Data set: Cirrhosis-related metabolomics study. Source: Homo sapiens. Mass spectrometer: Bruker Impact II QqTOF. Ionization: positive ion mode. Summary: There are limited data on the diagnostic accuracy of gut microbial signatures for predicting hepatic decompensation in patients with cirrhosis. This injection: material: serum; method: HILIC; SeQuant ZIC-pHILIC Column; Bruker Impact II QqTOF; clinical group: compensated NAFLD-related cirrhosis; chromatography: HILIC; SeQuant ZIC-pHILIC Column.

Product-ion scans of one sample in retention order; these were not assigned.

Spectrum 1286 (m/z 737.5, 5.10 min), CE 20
73.0,1555;
87.0,1338;
87.1,2035;
89.1,10000;
101.1,1544;
101.1,1848;
103.1,4126;
115.1,1233;
117.1,1473;
133.1,5654;
147.1,3054;
159.1,1312;
177.1,2241;
191.1,2673;
205.1,1241

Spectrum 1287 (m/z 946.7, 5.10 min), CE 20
450.3,243;
494.3,399;
496.3,10000;
497.4,2490;
498.4,573

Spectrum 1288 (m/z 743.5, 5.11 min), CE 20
87.0,1249;
87.1,1459;
89.1,10000;
101.1,1669;
103.1,3987;
131.1,1517;
133.1,5884;
147.1,2944;
159.1,1486;
161.1,1534;
177.1,2380;
191.1,2683;
299.1,1896;
301.1,1183

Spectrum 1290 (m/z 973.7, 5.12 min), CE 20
133.1,555;
432.3,643;
450.3,1649;
496.3,780;
520.3,5000;
521.4,5684;
522.4,10000;
523.4,2820;
524.4,9741;
525.4,2457;
526.4,615

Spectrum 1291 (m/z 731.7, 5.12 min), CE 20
73.0,1244;
85.1,1287;
87.0,2109;
87.1,1603;
89.1,10000;
101.1,1770;
103.1,3989;
117.1,1434;
129.1,1816;
133.1,7173;
145.1,1630;
147.1,3865;
161.1,1528;
177.1,2413;
191.1,2113;
249.2,1361;
282.1,1260

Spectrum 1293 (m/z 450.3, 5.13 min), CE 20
76.0,731;
107.1,200;
135.1,302;
149.1,261;
158.1,594;
161.1,283;
201.2,301;
215.2,377;
229.2,214;
321.3,677;
339.3,1566;
340.3,463;
414.3,10000;
415.3,2939;
416.3,537;
432.3,2839;
433.3,859;
448.3,338;
450.3,1022

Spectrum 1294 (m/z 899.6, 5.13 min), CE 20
414.3,2380;
415.3,694;
432.3,3857;
433.3,1180;
448.3,862;
449.3,208;
450.3,10000;
451.3,2734;
452.3,452;
897.6,208;
899.6,4182

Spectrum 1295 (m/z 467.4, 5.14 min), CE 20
76.0,628;
158.1,441;
175.2,312;
184.1,253;
201.2,364;
321.3,332;
339.3,797;
340.3,260;
412.3,271;
414.3,10000;
415.3,2747;
416.3,434;
432.3,4819;
433.3,1439;
434.3,254;
450.3,2766;
451.3,829

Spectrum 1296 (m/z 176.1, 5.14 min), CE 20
72.1,5254;
87.0,10000;
159.1,2551

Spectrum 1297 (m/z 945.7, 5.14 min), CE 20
450.3,219;
494.3,478;
496.3,10000;
497.4,3083;
498.4,566;
945.7,278

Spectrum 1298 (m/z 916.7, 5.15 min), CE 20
87.1,582;
89.1,1442;
103.1,961;
133.1,699;
147.1,726;
414.3,797;
432.3,2230;
433.3,559;
448.3,1176;
450.3,10000;
451.3,3457;
452.3,777;
466.3,1581;
467.4,1927;
468.3,1069;
468.4,730;
899.6,5693;
900.6,3511;
901.7,1383;
916.7,1165

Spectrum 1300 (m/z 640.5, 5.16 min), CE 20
89.1,1708;
147.1,1869;
190.1,10000;
191.1,2800;
301.1,1847;
414.3,7969;
415.3,2302;
432.3,3828;
450.3,8936;
451.3,3672
